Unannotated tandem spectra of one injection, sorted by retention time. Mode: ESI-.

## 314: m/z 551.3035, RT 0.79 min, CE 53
M/Z: 79.9578 91.9883 91.9943 96.9611 551.3093
I: 0.19 0.03 0.02 1.00 0.10

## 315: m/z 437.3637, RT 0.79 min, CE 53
M/Z: 79.9574 91.9904 102.9829 126.8654 437.3663
I: 0.18 0.46 0.21 0.20 1.00

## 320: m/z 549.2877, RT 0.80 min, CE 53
M/Z: 77.9762 79.9577 90.1024 91.9932 96.9612 112.1015 127.9410 136.8660 161.0007 168.8612 210.1983 236.9543
I: 0.10 0.18 0.10 0.45 1.00 0.10 0.12 0.11 0.10 0.11 0.09 0.10

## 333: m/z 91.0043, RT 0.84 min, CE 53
M/Z: 55.4213 58.1432 71.2628 74.9533 87.3271
I: 1.00 0.95 0.86 0.97 0.90

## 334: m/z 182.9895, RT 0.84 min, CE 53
M/Z: 68.9958 112.9871
I: 1.00 0.26

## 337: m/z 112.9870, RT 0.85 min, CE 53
M/Z: 68.9958 91.9927 112.9870
I: 1.00 0.02 0.04

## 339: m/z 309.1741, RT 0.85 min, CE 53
M/Z: 79.9577 80.9656 91.9897 95.9532 96.9611 309.1745
I: 0.60 0.03 0.06 0.25 1.00 0.30

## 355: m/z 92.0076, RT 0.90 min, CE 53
M/Z: 52.9845 58.4429 74.1359 75.9351
I: 0.92 0.96 0.99 1.00

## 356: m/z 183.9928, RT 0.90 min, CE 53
M/Z: 60.0771 68.9957 91.9896 91.9944 128.9132
I: 0.44 0.55 1.00 0.68 0.61

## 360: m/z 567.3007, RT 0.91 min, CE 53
M/Z: 79.9578 96.9611 567.3020
I: 0.19 1.00 0.09

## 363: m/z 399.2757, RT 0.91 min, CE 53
M/Z: 76.9479 91.9924 126.9435 144.8146 166.1968 169.9999 192.8961 210.0073 365.3680
I: 0.83 1.00 0.87 0.76 0.76 0.99 0.85 0.70 0.95

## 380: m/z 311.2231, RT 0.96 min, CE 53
M/Z: 79.9577 119.0517 133.0674 170.0054 183.0132 184.0212 197.0288 223.1711 311.2221
I: 0.43 0.67 0.05 0.02 1.00 0.07 0.10 0.02 0.13

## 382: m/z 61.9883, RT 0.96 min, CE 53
M/Z: 61.9884
I: 1.00

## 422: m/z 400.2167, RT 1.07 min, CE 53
M/Z: 63.9724 79.9577 91.9903 121.8967 124.0085 191.9738 208.2344
I: 0.07 1.00 0.39 0.08 0.54 0.09 0.09

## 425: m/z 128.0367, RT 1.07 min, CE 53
M/Z: 60.9254 91.9912 118.1164 128.0368
I: 0.16 1.00 0.20 0.73

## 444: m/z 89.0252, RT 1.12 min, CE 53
M/Z: 55.7179 61.8751 80.3140 89.0251
I: 0.08 0.08 0.09 1.00

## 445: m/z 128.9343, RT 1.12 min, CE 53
M/Z: 55.2036 71.7235 76.8891 84.9437
I: 0.08 0.11 0.10 1.00

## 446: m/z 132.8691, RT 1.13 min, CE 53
M/Z: 53.0805 65.2215 105.8583 116.6587 132.8694
I: 0.12 0.16 0.16 0.13 1.00

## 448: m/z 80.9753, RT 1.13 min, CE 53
M/Z: 50.2896 50.6527 51.5803 53.9756 59.3548 60.2274 63.4750 63.6512
I: 0.99 0.92 0.78 0.89 0.89 1.00 0.84 0.80

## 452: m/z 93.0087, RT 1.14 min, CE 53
M/Z: 52.9323 59.0932 61.7834 74.3485 81.0682 85.5949
I: 0.93 0.97 0.73 0.98 0.82 1.00

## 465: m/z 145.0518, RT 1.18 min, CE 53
M/Z: 64.9808 91.9889 91.9939 99.9268 115.9219
I: 0.29 0.39 0.31 0.77 1.00

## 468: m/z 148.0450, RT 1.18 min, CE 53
M/Z: 54.9869 57.9756 91.9912 148.0454
I: 0.09 1.00 0.29 0.25

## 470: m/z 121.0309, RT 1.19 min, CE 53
M/Z: 50.8275 65.9985 67.8161 91.9914 106.4279 121.0312
I: 0.11 0.14 0.11 0.69 0.14 1.00

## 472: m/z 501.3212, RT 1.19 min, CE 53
M/Z: 79.9578 81.9536 82.9616 85.0309 91.9925 123.0135 390.8282
I: 0.43 1.00 0.18 0.13 0.31 0.13 0.15

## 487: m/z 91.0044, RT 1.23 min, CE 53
M/Z: 50.5368 51.0074 51.6355 56.0456 73.0484
I: 0.87 0.88 0.85 0.86 1.00

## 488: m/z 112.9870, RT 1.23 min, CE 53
M/Z: 68.9958 112.9871
I: 1.00 0.04

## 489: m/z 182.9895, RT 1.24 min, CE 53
M/Z: 68.9958 112.9871
I: 1.00 0.27

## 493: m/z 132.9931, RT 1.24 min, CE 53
M/Z: 50.9279 68.9958 112.9874
I: 0.02 1.00 0.12

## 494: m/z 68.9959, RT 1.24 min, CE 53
M/Z: 61.3125
I: 1.00

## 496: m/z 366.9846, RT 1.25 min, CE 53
M/Z: 68.9958 91.9926 112.9872 182.9899
I: 1.00 0.04 0.23 0.06

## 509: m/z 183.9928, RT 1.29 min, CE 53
M/Z: 55.9956 56.9760 65.9250 68.9959 69.9993 91.9919 112.9872 113.9904 176.8522
I: 0.02 0.02 0.02 1.00 0.50 0.06 0.10 0.25 0.03

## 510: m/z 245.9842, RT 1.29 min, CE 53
M/Z: 61.9884 91.9903 101.9162 175.9382
I: 1.00 0.10 0.03 0.03

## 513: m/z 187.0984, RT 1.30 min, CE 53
M/Z: 57.0346 91.9887 91.9945 97.0671 123.0834 125.0986 165.8726 187.0984
I: 0.09 0.12 0.16 0.14 0.10 1.00 0.07 0.54

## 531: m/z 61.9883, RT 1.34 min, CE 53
M/Z: 61.9883
I: 1.00

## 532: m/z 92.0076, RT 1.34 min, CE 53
M/Z: 55.5005 56.2620 77.5906
I: 1.00 0.86 0.97

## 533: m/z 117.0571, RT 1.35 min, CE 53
M/Z: 71.0504 73.0298 117.0572
I: 0.84 0.02 1.00

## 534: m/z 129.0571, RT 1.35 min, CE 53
M/Z: 84.9436 91.9916 113.9971 129.0572
I: 0.19 0.13 0.09 1.00

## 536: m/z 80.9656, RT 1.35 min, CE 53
M/Z: 80.9656
I: 1.00

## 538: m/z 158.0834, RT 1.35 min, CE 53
M/Z: 74.0250 98.0622 114.0939 116.0733 158.0836
I: 1.00 0.03 0.07 0.05 0.22

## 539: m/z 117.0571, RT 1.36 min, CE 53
M/Z: 60.0499 71.0504 72.0537 91.9924
I: 0.19 0.32 1.00 0.38

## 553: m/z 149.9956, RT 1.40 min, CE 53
M/Z: 82.0653 91.9922 99.9131 106.0061 149.9961
I: 0.14 0.25 0.16 0.50 1.00

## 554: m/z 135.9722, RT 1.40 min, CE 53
M/Z: 79.9579 80.9658 91.9876 91.9937 100.9269 108.1057 135.9724
I: 0.09 0.16 0.17 0.21 0.09 0.08 1.00

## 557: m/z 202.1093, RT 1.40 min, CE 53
M/Z: 91.9933 130.0891 158.1203 202.1094
I: 0.13 0.21 0.10 1.00

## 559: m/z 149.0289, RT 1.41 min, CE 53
M/Z: 56.1151 62.5952 91.9925 127.8156
I: 0.21 0.26 1.00 0.21

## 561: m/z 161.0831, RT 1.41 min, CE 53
M/Z: 86.9522 89.0250 91.9908 161.0834
I: 0.39 0.80 0.84 1.00

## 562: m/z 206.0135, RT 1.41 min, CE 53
M/Z: 51.1942 55.4303 60.2724 68.8437 71.3855 72.7431 85.2276 106.5724 128.0364 141.5826 141.9576 142.2332 158.3746 161.3016
I: 0.78 0.84 0.72 0.80 0.94 0.83 0.94 0.90 0.99 0.93 1.00 0.91 0.89 0.96

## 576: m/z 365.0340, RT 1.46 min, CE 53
M/Z: 63.0241 65.0033 91.9909 119.0513 144.0670 170.9070 262.8304 285.0769 310.9944 323.0535
I: 0.70 0.90 1.00 0.61 0.53 0.61 0.54 0.98 0.52 0.68

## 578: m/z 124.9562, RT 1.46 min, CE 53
M/Z: 79.9578 80.9656 96.9611 124.9563
I: 0.13 0.02 1.00 0.03

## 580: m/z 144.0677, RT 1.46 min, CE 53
M/Z: 58.2361 74.0250 100.0779 129.7763 144.0682
I: 0.03 1.00 0.06 0.04 0.20

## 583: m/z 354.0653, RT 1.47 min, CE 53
M/Z: 91.9922 144.0469 173.0498 174.0570 186.0570 187.0647 211.2311 230.1194 274.1085 333.2608 354.0659
I: 0.06 0.30 0.22 0.20 1.00 0.12 0.05 0.70 0.14 0.05 0.29

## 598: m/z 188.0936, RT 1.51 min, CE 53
M/Z: 74.0639 77.9074 79.9578 91.9904 108.0228 109.0309 116.0251 173.0742
I: 0.08 0.09 0.29 0.12 0.16 1.00 0.11 0.10

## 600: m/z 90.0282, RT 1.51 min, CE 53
M/Z: 72.0174 88.0127 90.0285
I: 0.03 0.02 1.00

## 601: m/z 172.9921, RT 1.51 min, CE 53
M/Z: 65.0397 79.9578 93.0355 172.9925
I: 0.03 0.11 1.00 0.13

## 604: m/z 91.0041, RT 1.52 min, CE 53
M/Z: 64.0889 73.0183 89.0133
I: 0.49 1.00 0.50

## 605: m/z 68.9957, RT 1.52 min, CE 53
M/Z: 65.4232 66.1855
I: 0.87 1.00

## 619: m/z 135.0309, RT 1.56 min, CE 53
M/Z: 89.0252
I: 1.00

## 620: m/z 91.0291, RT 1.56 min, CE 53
M/Z: 53.2310 53.7310 54.5274 54.6006 60.7966 77.4228 86.2805 91.0293
I: 0.04 0.03 0.03 0.04 0.04 0.04 0.04 1.00

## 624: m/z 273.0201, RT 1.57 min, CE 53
M/Z: 68.9958 89.0251 112.9870 182.9895
I: 1.00 0.35 0.25 0.05

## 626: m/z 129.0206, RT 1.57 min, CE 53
M/Z: 84.9438 85.0301 91.9931 129.0209
I: 0.32 1.00 0.11 0.18

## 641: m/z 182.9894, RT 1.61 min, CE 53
M/Z: 68.9959 112.9871
I: 1.00 0.27

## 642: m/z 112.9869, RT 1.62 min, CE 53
M/Z: 68.9958 112.9870
I: 1.00 0.04

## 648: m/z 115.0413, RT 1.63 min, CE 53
M/Z: 61.3756 79.1294 79.5500 84.9365 91.4097 91.9917 115.0417
I: 0.45 0.39 0.43 0.44 0.48 0.88 1.00

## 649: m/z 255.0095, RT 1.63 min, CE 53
M/Z: 82.9618 89.0250 91.9919 121.0838 223.2116
I: 0.10 1.00 0.20 0.07 0.08

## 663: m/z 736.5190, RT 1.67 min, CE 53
M/Z: 79.9577 80.9655 106.9820 124.0087 496.2768 736.5229
I: 1.00 0.13 0.11 0.04 0.03 0.48

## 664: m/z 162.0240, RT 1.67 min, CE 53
M/Z: 61.1083 62.5276 91.9900 115.1865 120.6918 141.7367
I: 0.58 0.46 1.00 0.59 0.53 0.56

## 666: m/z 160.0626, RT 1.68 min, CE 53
M/Z: 88.0410 91.9918 116.0735 160.0632
I: 1.00 0.24 0.16 0.78

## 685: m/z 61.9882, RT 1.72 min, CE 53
M/Z: 61.9883
I: 1.00

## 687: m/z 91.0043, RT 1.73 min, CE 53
M/Z: 54.2829 63.7043 64.8922 78.7251 85.6050 87.3880
I: 0.85 0.85 0.81 0.85 0.89 1.00

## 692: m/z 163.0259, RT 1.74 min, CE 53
M/Z: 51.5473 54.4917 59.5606 69.8203 71.9219 91.9940 99.1440
I: 0.62 0.74 0.61 0.75 0.79 1.00 0.87

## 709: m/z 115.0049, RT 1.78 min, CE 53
M/Z: 71.0141 115.0050
I: 1.00 0.12

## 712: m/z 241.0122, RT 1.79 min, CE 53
M/Z: 71.0140 91.9905 134.0748 139.8187
I: 0.22 1.00 0.21 0.23

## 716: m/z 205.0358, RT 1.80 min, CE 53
M/Z: 59.0138 63.9567 68.9985 91.9901 93.0355 112.9889
I: 1.00 0.50 0.60 0.81 0.71 0.68

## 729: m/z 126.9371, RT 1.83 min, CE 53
M/Z: 57.7354 68.8652 82.9466 91.9899 120.2848
I: 0.07 0.07 1.00 0.11 0.07

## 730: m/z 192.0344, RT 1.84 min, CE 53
M/Z: 80.9656 91.9903 92.9991 114.0576 192.0348
I: 1.00 0.02 0.04 0.13 0.03

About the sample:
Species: Mus musculus
Mass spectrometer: Thermo Q Exactive Orbitrap
Time: 4 h after injection
Material: duodenum intestinal content
Treatment: vehicle (saline)
This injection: sample source: Intestinal content; chromatography: HILIC; Merck SeQuant ZIC-HILIC (150 x 2.1 mm, 5 µm); treatment group: Vehicle
Dataset: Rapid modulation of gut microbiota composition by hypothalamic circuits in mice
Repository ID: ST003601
